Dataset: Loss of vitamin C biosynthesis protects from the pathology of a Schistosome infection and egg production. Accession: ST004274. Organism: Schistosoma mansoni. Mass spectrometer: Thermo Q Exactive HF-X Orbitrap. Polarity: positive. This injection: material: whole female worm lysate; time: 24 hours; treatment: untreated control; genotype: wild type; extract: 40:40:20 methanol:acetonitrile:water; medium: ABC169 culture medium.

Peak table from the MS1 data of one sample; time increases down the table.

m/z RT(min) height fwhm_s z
107.049 5.00 7.5e5 16 -
166.126 5.00 6.4e5 13 -
166.046 5.00 5.6e5 15 -
462.145 5.02 7.4e5 22 -
104.057 5.02 6.2e5 17 -
117.734 5.02 5.6e5 8 -
90.055 5.02 3.1e5 20 -
235.170 5.04 1.5e6 14 -
144.080 5.04 9.0e5 15 -
114.091 5.04 7.2e5 24 -
429.087 5.04 4.4e5 17 -
131.049 5.06 5.4e5 15 -
225.383 5.08 1.1e6 8 -
77.821 5.08 4.1e5 26 -
162.075 5.10 3.3e5 7 -
353.247 5.12 7.1e5 23 -
305.123 5.14 8.7e5 16 -
220.117 5.15 1.2e6 9 -
235.234 5.15 4.9e5 9 -
77.877 5.19 4.1e5 15 -
195.599 5.21 8.6e5 16 -
199.001 5.21 4.2e5 23 -
222.054 5.21 4.1e5 8 -
181.028 5.23 2.0e6 49 -
469.322 5.23 7.2e5 8 -
374.225 5.23 5.7e5 9 -
491.302 5.25 2.1e6 9 -
117.749 5.25 1.8e6 17 -
173.128 5.25 6.9e5 18 -
378.165 5.25 4.7e5 6 -
77.820 5.27 4.6e5 5 -
204.994 5.29 9.2e5 51 -
117.734 5.31 8.6e5 19 -
225.383 5.32 1.4e6 16 -
117.034 5.36 1.9e6 11 -
119.152 5.36 1.8e6 20 -
117.749 5.38 2.8e6 9 -
236.161 5.38 1.2e6 10 -
99.055 5.38 4.6e5 19 -
77.809 5.40 4.1e5 25 -
445.118 5.42 9.0e5 28 -
176.091 5.42 5.8e5 12 -
235.098 5.44 1.7e6 14 -
235.174 5.44 1.6e6 11 -
235.234 5.44 1.1e6 11 -
235.185 5.44 7.7e5 8 -
300.470 5.44 6.8e5 36 -
77.877 5.44 5.0e5 9 -
225.382 5.46 1.8e6 15 -
117.035 5.46 1.4e6 12 -
102.055 5.46 1.3e6 14 -
77.866 5.46 4.6e5 56 -
114.066 5.49 6.1e5 12 -
379.057 5.49 5.2e5 6 -
152.054 5.51 1.2e6 12 -
299.043 5.51 7.9e5 5 -
283.069 5.51 7.7e5 9 -
370.199 5.53 1.6e6 14 -
138.054 5.55 7.3e5 9 -
201.052 5.55 3.6e5 5 -
240.103 5.57 1.8e6 6 -
151.061 5.57 1.2e6 24 -
591.213 5.57 6.4e5 9 -
541.113 5.57 5.5e5 10 -
239.080 5.59 1.9e6 15 -
539.117 5.59 6.3e5 9 -
84.081 5.59 5.9e5 14 -
160.042 5.59 3.9e5 8 -
309.126 5.61 1.9e6 9 -
87.026 5.61 2.9e5 11 -
206.077 5.61 2.3e5 8 -
239.089 5.63 1.9e6 11 -
238.135 5.63 1.5e6 14 -
165.050 5.63 1.5e6 59 -
240.082 5.63 1.5e6 12 -
265.102 5.63 5.7e5 7 -
99.092 5.63 4.5e5 14 -
388.156 5.64 2.2e6 15 -
104.053 5.64 1.7e6 15 -
302.113 5.64 1.6e6 11 -
443.195 5.64 1.4e6 14 -
975.381 5.64 1.3e6 16 1
753.255 5.64 8.3e5 14 -
515.149 5.64 5.9e5 8 -
302.101 5.64 4.0e5 7 -
239.077 5.66 1.8e6 15 -
239.124 5.66 1.7e6 16 -
239.136 5.66 1.4e6 15 -
501.180 5.66 1.1e6 7 -
503.199 5.66 9.2e5 10 -
318.079 5.66 6.4e5 10 -
734.274 5.68 5.1e5 6 -
463.145 5.68 3.9e5 10 -
515.159 5.70 2.1e6 15 -
240.116 5.70 1.7e6 7 -
500.188 5.70 1.4e6 17 -
242.186 5.70 1.0e6 14 -
237.090 5.70 9.7e5 12 -
206.100 5.70 8.8e5 23 -
953.899 5.70 6.3e5 8 -
238.092 5.70 5.5e5 12 -
517.155 5.70 5.2e5 11 -
126.055 5.70 3.9e5 9 -
77.843 5.70 3.4e5 18 -
221.095 5.72 2.1e6 10 -
113.107 5.72 9.0e5 8 -
119.299 5.72 8.5e5 8 -
152.054 5.72 6.2e5 11 -
144.080 5.72 5.3e5 10 -
119.301 5.72 4.2e5 10 -
152.037 5.74 1.4e6 7 -
74.060 5.74 6.3e5 23 -
298.154 5.74 5.3e5 10 -
72.081 5.76 2.4e6 9 -
130.049 5.76 1.3e6 12 -
139.050 5.76 1.1e6 3 -
236.083 5.76 1.1e6 14 -
207.097 5.76 6.7e5 3 -
244.129 5.76 5.8e5 5 -
177.086 5.76 4.9e5 6 -
103.054 5.76 3.2e5 7 -
127.050 5.78 1.5e6 6 -
104.070 5.78 1.1e6 25 -
450.192 5.78 8.3e5 12 -
378.131 5.78 6.0e5 8 -
213.123 5.78 5.8e5 9 -
112.050 5.80 1.8e6 5 -
482.190 5.80 7.8e5 16 -
146.060 5.80 6.3e5 12 -
84.044 5.80 5.6e5 19 -
272.125 5.80 3.8e5 6 -
146.117 5.80 3.7e5 11 -
167.089 5.80 3.5e5 9 -
360.179 5.80 3.2e5 7 -
124.087 5.80 2.6e5 12 -
235.165 5.81 1.8e6 5 -
356.174 5.81 2.9e5 16 -
162.075 5.81 2.1e5 6 -
162.112 5.83 7.4e5 7 -
159.091 5.83 2.3e5 6 -
152.056 5.85 1.4e6 11 -
122.081 5.85 7.1e5 35 -
125.071 5.85 2.8e5 17 -
223.063 5.85 2.4e5 23 -
198.088 5.87 2.7e5 9 -
213.123 5.89 4.6e5 23 -
204.086 5.89 2.0e5 8 -
118.076 5.91 5.8e5 6 -
115.045 5.91 2.7e5 14 -
243.108 5.91 2.5e5 10 -
327.157 5.93 1.5e6 12 -
95.060 5.93 1.2e6 18 -
204.134 5.93 5.0e5 5 -
322.186 5.93 3.8e5 8 -
104.107 5.93 3.8e5 24 -
118.122 5.93 3.0e5 14 -
472.174 5.93 2.0e5 20 -
120.065 5.93 2.0e5 12 -
213.093 5.93 1.8e5 6 -
559.123 5.93 1.6e5 11 -
171.112 5.95 8.8e5 5 -
129.102 5.95 6.3e5 14 -
715.060 5.95 4.2e5 6 -
170.092 5.95 3.6e5 14 -
419.314 5.95 1.5e5 10 -
234.076 5.97 6.0e5 16 -
713.064 5.97 3.8e5 11 -
114.066 5.98 5.3e5 28 -
752.365 5.98 1.7e5 8 -
119.049 5.98 1.6e5 9 -
166.053 6.00 4.7e5 14 -
159.112 6.00 2.7e5 28 -
121.084 6.00 1.6e5 14 -
711.067 6.02 3.0e5 15 -
709.069 6.02 1.8e5 6 -
157.097 6.06 2.4e6 5 -
309.125 6.06 1.3e6 20 -
130.086 6.06 4.9e5 15 -
194.047 6.06 4.8e5 6 -
391.071 6.06 2.6e5 9 -
220.117 6.06 2.4e5 19 -
144.101 6.06 2.2e5 9 -
250.050 6.08 1.3e6 16 -
231.133 6.08 9.7e5 12 -
115.742 6.08 8.0e5 10 -
116.400 6.08 7.1e5 11 -
362.082 6.08 4.7e5 15 -
84.064 6.08 4.1e5 8 -
355.111 6.08 1.6e5 5 -
118.065 6.12 3.2e5 10 -
134.117 6.14 1.7e6 6 -
299.042 6.14 1.0e6 22 -
95.060 6.14 8.7e5 5 -
115.045 6.14 6.6e5 22 -
117.109 6.14 6.1e5 25 -
112.087 6.14 4.9e5 9 -
115.727 6.14 3.4e5 15 -
375.097 6.14 2.6e5 12 -
123.044 6.15 3.2e5 11 -
162.075 6.15 1.7e5 6 -
